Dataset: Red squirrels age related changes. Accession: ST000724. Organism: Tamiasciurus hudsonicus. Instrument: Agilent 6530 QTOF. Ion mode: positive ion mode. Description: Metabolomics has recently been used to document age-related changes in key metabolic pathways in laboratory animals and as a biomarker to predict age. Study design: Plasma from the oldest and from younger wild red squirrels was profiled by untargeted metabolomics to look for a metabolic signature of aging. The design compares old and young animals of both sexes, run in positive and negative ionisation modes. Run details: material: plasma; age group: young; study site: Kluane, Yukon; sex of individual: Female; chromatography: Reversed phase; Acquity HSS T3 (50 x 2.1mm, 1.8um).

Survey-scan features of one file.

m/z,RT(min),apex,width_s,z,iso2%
537.268,15.62,1.8e3,6,1,-
315.135,15.62,1.7e3,4,-,-
142.067,15.63,2.0e3,7,-,-
249.149,15.63,1.7e3,17,-,-
185.151,15.63,1.8e3,6,-,-
129.986,15.64,2.5e3,6,-,-
225.146,15.66,2.8e3,7,-,-
140.994,15.70,2.3e3,6,-,-
240.123,15.70,1.8e3,4,-,-
201.092,15.71,3.0e3,7,-,-
251.127,15.72,5.3e3,4,-,-
129.983,15.73,2.5e3,19,-,-
186.985,15.74,2.8e3,35,-,-
289.144,15.78,1.7e3,6,-,-
131.938,15.78,1.7e3,27,-,-
315.137,15.81,3.1e3,7,-,-
337.236,15.82,1.9e3,10,-,-
535.252,15.82,1.6e3,11,1,-
144.020,15.83,2.0e3,5,-,-
235.166,15.84,4.8e3,8,1,-
142.065,15.85,2.1e3,4,-,-
143.961,15.86,7.1e3,21,-,-
359.197,15.90,4.2e3,5,1,-
173.976,15.91,1.6e3,7,-,-
255.160,15.93,7.3e3,6,1,15
272.187,15.93,2.2e3,5,-,-
274.184,15.93,6.7e3,5,1,-
537.267,15.93,1.9e3,11,1,-
170.985,15.94,1.8e3,62,-,-
129.983,15.96,2.5e3,13,-,-
225.148,15.98,1.8e3,7,-,-
244.191,16.00,7.0e3,5,1,-
226.181,16.00,5.2e3,5,-,-
479.263,16.00,2.8e3,7,1,-
235.133,16.01,2.2e3,4,-,-
303.232,16.01,2.0e3,6,-,-
267.172,16.02,1.8e3,4,-,-
245.115,16.05,5.2e3,6,1,-
133.557,16.05,3.1e3,5,-,-
271.087,16.06,4.6e3,5,-,-
223.134,16.07,6.5e3,8,-,-
209.118,16.07,3.2e3,6,-,-
224.130,16.07,1.8e3,12,-,-
127.031,16.08,2.2e3,9,-,-
122.054,16.08,1.8e3,96,-,-
140.962,16.09,1.8e3,4,-,-
255.160,16.10,3.5e3,6,-,-
144.982,16.12,1.8e3,16,-,-
142.064,16.13,2.1e3,5,-,-
207.137,16.13,3.6e3,7,1,-
237.148,16.14,3.8e3,8,-,-
185.153,16.14,2.0e3,7,-,-
281.173,16.18,2.4e3,5,-,-
131.938,16.18,1.9e3,13,-,-
535.251,16.19,4.8e3,5,1,-
571.237,16.19,4.4e3,5,1,-
319.225,16.19,2.4e3,3,-,-
301.216,16.19,1.9e3,5,-,-
521.273,16.20,2.1e3,5,1,-
477.249,16.20,2.0e3,7,1,-
143.994,16.21,3.1e3,7,-,-
463.271,16.21,2.8e3,4,1,-
319.227,16.21,2.2e3,4,-,-
200.025,16.21,2.1e3,147,-,-
301.219,16.21,2.0e3,5,-,-
235.166,16.21,1.8e3,7,-,-
269.226,16.21,1.7e3,4,-,-
127.980,16.23,1.7e3,6,-,-
140.993,16.23,2.6e3,13,-,-
348.277,16.27,1.8e3,5,-,-
131.940,16.27,1.7e3,10,-,-
348.272,16.28,1.7e3,4,-,-
250.178,16.30,6.4e3,6,-,-
158.008,16.30,3.7e3,274,-,-
129.983,16.31,2.2e3,11,-,-
143.031,16.32,2.5e3,6,-,-
107.029,16.33,3.7e3,618,-,-
140.962,16.33,2.0e3,11,-,-
183.078,16.34,2.6e3,8,-,-
173.973,16.36,1.7e3,21,-,-
129.986,16.37,2.5e3,7,-,-
229.119,16.38,1.8e3,4,-,-
777.695,16.38,3.4e3,5,1,-
235.163,16.38,1.7e3,6,-,-
384.277,16.43,5.5e3,5,1,8
384.274,16.44,6.3e3,6,1,7
139.966,16.45,3.7e3,182,-,-
143.961,16.46,7.2e3,29,-,-
173.973,16.48,1.7e3,19,-,-
249.184,16.49,2.6e3,6,-,-
143.032,16.50,2.8e3,78,-,-
131.936,16.51,2.0e3,15,-,-
134.040,16.51,1.7e3,70,-,-
143.963,16.55,6.9e3,8,-,-
171.138,16.56,2.4e3,7,1,-
277.181,16.57,7.2e3,5,1,-
299.164,16.57,4.9e3,5,1,-
330.265,16.57,3.8e3,6,1,-
193.120,16.57,3.6e3,6,-,-
376.271,16.57,1.7e3,3,-,-
127.980,16.58,1.9e3,41,-,-
153.127,16.58,1.7e3,7,-,-
342.264,16.63,2.8e3,6,-,-
387.181,16.63,6.8e3,5,1,8
404.207,16.63,3.7e3,5,1,-
140.962,16.63,2.5e3,16,-,-
223.166,16.68,3.9e3,4,-,-
289.178,16.68,2.9e3,5,1,-
301.203,16.70,2.1e3,3,1,-
323.183,16.71,7.4e3,5,1,-
213.148,16.71,2.2e3,6,-,-
227.164,16.72,4.1e3,5,1,-
195.137,16.73,5.5e3,4,1,-
235.133,16.73,2.3e3,6,-,-
213.150,16.73,2.5e3,3,-,-
253.144,16.74,3.2e3,6,1,-
271.088,16.74,3.0e3,6,-,-
263.127,16.75,6.9e3,5,-,-
224.117,16.75,1.8e3,2,-,-
144.981,16.77,2.0e3,42,-,-
240.071,16.77,1.8e3,6,-,-
277.143,16.78,2.6e3,6,-,-
401.247,16.78,2.6e3,6,1,-
195.129,16.78,1.7e3,3,-,-
255.159,16.79,2.2e3,8,-,-
273.147,16.80,6.1e3,5,1,-
251.164,16.80,3.8e3,6,1,-
127.031,16.80,2.1e3,4,-,-
201.185,16.80,1.9e3,14,-,-
132.003,16.80,1.9e3,126,-,-
142.066,16.83,2.2e3,4,-,-
197.094,16.83,4.2e3,4,1,-
140.994,16.87,2.8e3,35,-,-
140.962,16.87,2.1e3,7,-,-
231.138,16.88,7.3e3,5,1,-
279.159,16.88,4.7e3,6,-,-
235.135,16.88,4.3e3,5,-,-
96.962,16.88,4.1e3,473,-,-
186.985,16.88,3.1e3,48,-,-
249.155,16.88,2.0e3,4,-,-
239.163,16.88,1.7e3,4,-,-
257.167,16.89,2.0e3,6,-,-
257.115,16.90,4.4e3,7,-,-
353.230,16.96,5.1e3,5,1,-
295.228,16.96,1.9e3,4,-,-
143.960,16.97,7.6e3,36,-,-
323.150,16.98,2.4e3,12,-,-
221.152,16.98,2.2e3,5,-,-
321.241,16.98,1.8e3,5,-,-
367.175,17.01,5.1e3,5,1,-
169.158,17.01,1.9e3,7,-,-
143.033,17.04,2.5e3,21,-,-
313.181,17.04,3.1e3,6,1,-
170.986,17.04,1.9e3,49,-,-
353.221,17.05,2.8e3,4,-,-
479.265,17.05,2.4e3,43,-,-
140.990,17.06,2.7e3,6,-,-
129.984,17.07,2.5e3,4,-,-
359.220,17.08,2.0e3,6,1,-
337.236,17.08,2.0e3,5,1,-
140.962,17.09,2.1e3,19,-,-
348.990,17.09,3.3e3,7,1,82
227.164,17.09,2.6e3,6,1,-
329.006,17.09,2.0e3,8,-,-
131.936,17.10,1.9e3,3,-,-
327.010,17.10,1.9e3,7,-,-
287.223,17.11,3.5e3,5,1,-
309.205,17.12,7.0e3,5,1,-
269.208,17.12,2.3e3,3,-,-
127.982,17.15,1.8e3,21,-,-
201.185,17.17,2.1e3,5,-,-
233.152,17.17,2.0e3,6,-,-
274.275,17.18,8.8e3,5,1,-
223.166,17.18,4.1e3,5,-,-
347.223,17.18,1.9e3,2,-,-
295.224,17.20,1.7e3,8,-,-
353.231,17.22,4.2e3,8,-,-
249.185,17.24,6.6e3,5,1,-
239.162,17.24,5.0e3,5,1,-
199.169,17.24,3.8e3,5,-,-
181.159,17.24,1.8e3,6,-,-
267.196,17.24,8.3e3,5,-,-
285.206,17.24,5.4e3,5,1,-
341.166,17.24,2.5e3,5,-,-
181.157,17.24,1.8e3,5,-,-
276.200,17.25,4.7e3,5,-,-
142.064,17.25,2.3e3,6,-,-
303.218,17.25,2.0e3,7,1,-
140.994,17.26,3.2e3,27,-,-
249.115,17.27,2.2e3,4,-,-
185.153,17.28,2.9e3,7,-,-
207.136,17.29,4.0e3,7,-,-
271.189,17.29,1.8e3,11,-,-
193.123,17.31,3.1e3,5,-,-
131.935,17.33,2.5e3,8,-,-
127.030,17.34,2.1e3,6,-,-
318.301,17.34,1.7e3,5,-,-
227.162,17.37,2.0e3,7,-,-
127.984,17.37,1.8e3,5,-,-
142.066,17.39,2.3e3,14,-,-
